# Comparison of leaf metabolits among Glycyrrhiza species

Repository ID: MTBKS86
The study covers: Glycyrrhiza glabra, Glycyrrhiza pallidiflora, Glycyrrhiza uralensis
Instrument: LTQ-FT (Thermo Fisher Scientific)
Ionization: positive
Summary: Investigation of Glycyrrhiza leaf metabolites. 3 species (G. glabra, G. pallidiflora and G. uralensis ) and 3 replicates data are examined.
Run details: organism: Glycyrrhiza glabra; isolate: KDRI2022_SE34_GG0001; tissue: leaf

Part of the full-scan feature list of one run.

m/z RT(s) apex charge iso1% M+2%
899.419 2815 2.1e5 1 58 17
861.499 2816 3.9e5 1 49 13
477.204 2816 1.6e5 1 22 -
439.212 2818 8.2e5 1 3 3
462.234 2818 3.7e5 - - -
456.275 2819 1.2e6 1 27 3
456.261 2819 2.4e5 1 29 3
894.517 2820 4.0e5 1 61 20
845.504 2828 2.3e5 1 62 17
413.303 2878 2.5e5 1 22 3
451.285 2894 2.0e5 1 34 6
861.499 2894 1.6e5 1 45 11
503.241 2899 8.4e5 1 33 5
498.286 2900 5.2e5 1 31 3
519.215 2900 2.2e5 1 27 7
983.493 2901 1.5e5 1 69 23
845.504 2915 1.7e5 1 58 4
503.241 2928 4.9e5 - - -
498.285 2928 2.8e5 1 31 5
519.215 2928 1.5e5 1 26 4
504.244 2932 1.6e5 1 16 -
829.509 2934 2.1e5 1 44 11
413.303 2938 1.7e5 - - -
803.618 2944 2.2e5 1 50 18
1123.680 2973 2.5e5 1 69 -
827.493 2973 1.6e5 1 59 14
308.001 3007 1.7e5 1 12 82
609.257 3066 1.6e5 - - -
810.919 3096 3.6e5 - - -
811.420 3096 1.6e5 1 9 -
610.285 3134 3.2e5 - - -
810.417 3136 4.2e5 - - -
609.283 3170 1.5e6 1 23 6
